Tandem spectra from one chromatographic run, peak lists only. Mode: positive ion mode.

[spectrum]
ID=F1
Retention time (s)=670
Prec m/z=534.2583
No.	ProductMz	abundance
1	60.082	7
2	111.043	14
3	123.078	4
4	127.079	3
5	155.069	24
6	173.080	71
7	217.102	13
8	345.153	12
9	353.143	5
10	517.224	100

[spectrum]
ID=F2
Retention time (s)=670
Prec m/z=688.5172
No.	ProductMz	abundance
1	164.093	20
2	372.326	7
3	384.332	10
4	387.344	13
5	388.355	12
6	389.353	14
7	401.348	6
8	403.362	13
9	405.367	14
10	635.551	5
11	653.605	17
12	670.619	42
13	671.639	9
14	688.516	100

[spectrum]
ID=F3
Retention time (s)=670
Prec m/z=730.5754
No.	ProductMz	abundance
1	384.324	26
2	386.341	39
3	401.353	20
4	403.367	15
5	414.372	7
6	667.612	100
7	685.624	39
8	694.627	9
9	695.642	17
10	713.649	9
11	730.572	3

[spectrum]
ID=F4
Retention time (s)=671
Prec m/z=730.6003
No.	ProductMz	abundance
1	384.326	28
2	386.341	33
3	401.354	21
4	403.367	15
5	414.376	4
6	667.615	100
7	685.623	39
8	694.632	6
9	695.643	15
10	713.657	5

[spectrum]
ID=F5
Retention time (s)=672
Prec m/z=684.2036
No.	ProductMz	abundance
1	73.048	7
2	147.066	8
3	207.033	8
4	221.084	17
5	267.000	12
6	281.052	13
7	295.108	4
8	324.990	4
9	341.018	66
10	355.071	36
11	400.985	8
12	429.089	79
13	489.047	3
14	684.202	100

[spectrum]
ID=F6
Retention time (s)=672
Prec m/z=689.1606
No.	ProductMz	abundance
1	207.033	8
2	221.085	11
3	266.999	8
4	281.054	9
5	341.013	20
6	343.022	11
7	344.012	10
8	355.074	8
9	359.033	10
10	400.989	9
11	429.089	10
12	433.102	8
13	434.092	11
14	689.161	100

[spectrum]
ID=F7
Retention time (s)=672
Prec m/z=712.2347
No.	ProductMz	abundance
1	46.067	10
2	300.287	16
3	381.390	23
4	383.302	14
5	383.404	21
6	384.328	9
7	439.312	20
8	523.469	16
9	645.610	24
10	645.644	30
11	667.604	12
12	667.663	24
13	694.634	40
14	712.238	100

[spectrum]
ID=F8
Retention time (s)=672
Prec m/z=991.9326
No.	ProductMz	abundance
1	364.361	2
2	381.381	5
3	645.632	32
4	645.682	2
5	663.635	4
6	673.662	30
7	691.663	7
8	691.719	1
9	955.913	9
10	973.881	3
11	973.909	5
12	973.935	4
13	991.929	100

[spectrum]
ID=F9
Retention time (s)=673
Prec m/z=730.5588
No.	ProductMz	abundance
1	355.299	3
2	384.326	25
3	386.342	37
4	401.354	19
5	403.367	15
6	414.368	5
7	589.524	5
8	667.614	100
9	685.622	39
10	694.632	9
11	695.640	13

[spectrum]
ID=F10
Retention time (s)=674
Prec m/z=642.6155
No.	ProductMz	abundance
1	121.101	12
2	163.148	9
3	191.177	10
4	259.242	11
5	308.253	17
6	318.276	13
7	360.333	31
8	374.237	9
9	563.453	100
10	607.533	14
11	607.588	12
12	624.442	28
13	624.477	48
14	642.620	21

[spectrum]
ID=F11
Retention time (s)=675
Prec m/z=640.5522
No.	ProductMz	abundance
1	81.070	11
2	219.218	13
3	235.203	11
4	237.218	34
5	291.233	30
6	309.243	100
7	310.253	13
8	358.305	13
9	605.504	42
10	605.539	24
11	622.566	13
12	622.638	18
13	623.472	13
14	623.565	18

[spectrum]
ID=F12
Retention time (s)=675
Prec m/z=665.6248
No.	ProductMz	abundance
1	100.112	6
2	364.359	6
3	366.372	5
4	381.385	19
5	383.399	20
6	384.332	7
7	401.355	5
8	647.643	100

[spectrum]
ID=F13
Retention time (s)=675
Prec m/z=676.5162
No.	ProductMz	abundance
1	136.062	45
2	359.312	3
3	376.332	3
4	381.394	5
5	383.388	5
6	384.330	3
7	403.361	3
8	617.605	3
9	641.570	3
10	641.590	3
11	641.618	6
12	647.649	10
13	659.586	6
14	676.516	100

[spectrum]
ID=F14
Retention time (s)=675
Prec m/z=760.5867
No.	ProductMz	abundance
1	184.073	9
2	355.303	4
3	384.326	38
4	401.354	32
5	665.594	100
6	683.603	22
7	701.617	55
8	760.596	22

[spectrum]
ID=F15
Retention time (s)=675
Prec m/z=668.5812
No.	ProductMz	abundance
1	330.255	8
2	386.334	8
3	386.344	8
4	387.349	4
5	402.351	6
6	404.368	5
7	452.393	4
8	498.422	5
9	633.550	6
10	650.567	67
11	650.655	22
12	650.693	4
13	651.558	4
14	668.580	100

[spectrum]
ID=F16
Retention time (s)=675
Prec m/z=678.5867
No.	ProductMz	abundance
1	60.082	10
2	131.068	22
3	133.085	64
4	136.061	68
5	221.134	39
6	294.245	44
7	549.483	91
8	650.587	66
9	661.464	100

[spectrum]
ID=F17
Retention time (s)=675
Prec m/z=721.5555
No.	ProductMz	abundance
1	115.038	10
2	385.332	32
3	386.341	34
4	402.351	13
5	403.345	22
6	403.366	13
7	666.596	28
8	668.575	20
9	668.604	100
10	668.652	20
11	686.627	28
12	703.686	11
13	704.447	11
14	704.624	86

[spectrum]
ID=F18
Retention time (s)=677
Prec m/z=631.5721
No.	ProductMz	abundance
1	57.072	5
2	105.070	15
3	133.101	25
4	161.135	18
5	273.225	6
6	358.320	14
7	359.302	55
8	359.317	41
9	375.321	28
10	376.342	42
11	385.352	100
12	614.557	72
13	616.511	36

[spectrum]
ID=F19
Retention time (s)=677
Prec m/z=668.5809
No.	ProductMz	abundance
1	330.256	10
2	382.379	5
3	386.327	7
4	387.345	4
5	480.398	6
6	632.555	5
7	632.624	7
8	648.641	9
9	650.546	33
10	650.571	84
11	650.632	10
12	650.678	7
13	651.477	7
14	668.584	100

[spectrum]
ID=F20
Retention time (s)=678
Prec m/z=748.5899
No.	ProductMz	abundance
1	184.074	7
2	299.260	6
3	384.324	12
4	385.330	28
5	386.336	12
6	401.352	13
7	402.351	14
8	403.358	12
9	551.510	10
10	666.610	9
11	667.600	100
12	685.612	26
13	703.625	68
14	748.588	31

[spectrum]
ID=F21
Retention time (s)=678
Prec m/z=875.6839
No.	ProductMz	abundance
1	195.039	42
2	381.377	18
3	384.327	6
4	385.322	15
5	645.618	27
6	645.639	63
7	663.634	27
8	663.659	4
9	667.600	16
10	681.651	100
11	681.689	14
12	696.613	12
13	748.546	8
14	875.679	13

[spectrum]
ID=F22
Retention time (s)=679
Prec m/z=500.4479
No.	ProductMz	abundance
1	59.052	43
2	81.072	67
3	95.085	36
4	100.117	37
5	115.075	40
6	117.095	100
7	123.118	72
8	128.145	63
9	175.129	24

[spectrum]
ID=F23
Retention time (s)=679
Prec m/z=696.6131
No.	ProductMz	abundance
1	278.249	23
2	353.135	17
3	381.378	32
4	549.495	21
5	610.361	11
6	619.588	90
7	619.614	53
8	637.610	61
9	647.645	100
10	660.586	70
11	660.655	16
12	678.594	94
13	678.636	35
14	678.694	8

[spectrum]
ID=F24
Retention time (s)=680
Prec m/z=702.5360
No.	ProductMz	abundance
1	105.070	3
2	355.301	4
3	356.305	3
4	384.327	32
5	385.330	34
6	386.343	17
7	401.353	25
8	402.357	25
9	403.369	9
10	666.600	100
11	667.613	44
12	684.612	20
13	685.623	16

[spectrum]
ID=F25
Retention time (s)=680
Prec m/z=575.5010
No.	ProductMz	abundance
1	83.088	7
2	100.116	3
3	284.293	9
4	557.516	19
5	575.495	100

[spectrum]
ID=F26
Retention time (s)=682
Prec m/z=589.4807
No.	ProductMz	abundance
1	80.050	2
2	129.055	1
3	173.085	4
4	181.080	2
5	308.293	4
6	352.259	1
7	395.184	5
8	510.423	3
9	573.285	6
10	589.476	100

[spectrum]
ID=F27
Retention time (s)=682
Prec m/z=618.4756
No.	ProductMz	abundance
1	95.088	27
2	129.053	37
3	201.105	23
4	239.235	25
5	311.262	48
6	334.240	40
7	352.262	31
8	401.205	44
9	573.380	26
10	600.433	40
11	600.458	100
12	600.510	27
13	601.335	60
14	618.470	75

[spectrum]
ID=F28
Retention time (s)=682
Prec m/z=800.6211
No.	ProductMz	abundance
1	184.073	33
2	339.297	16
3	353.310	17
4	355.299	13
5	384.327	33
6	384.349	9
7	401.354	39
8	523.472	17
9	603.523	33
10	603.558	8
11	665.598	100
12	683.608	11
13	701.609	78
14	741.661	7

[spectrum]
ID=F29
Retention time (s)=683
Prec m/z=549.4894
No.	ProductMz	abundance
1	95.087	2
2	343.246	5
3	549.490	100

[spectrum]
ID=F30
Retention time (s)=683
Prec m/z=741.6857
No.	ProductMz	abundance
1	381.380	13
2	382.378	13
3	382.400	8
4	384.330	27
5	401.354	12
6	442.403	16
7	459.444	13
8	645.629	17
9	646.634	92
10	646.660	13
11	664.630	16
12	664.663	10
13	682.650	100
14	723.670	81

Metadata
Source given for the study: unidentified soil organisms
MS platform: TripleTOF 5600
Material: soil
Method: positive mode, TripleTOF 5600
Data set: Nitrogen deposition soil samples
Tags: untargeted soil metabolomics
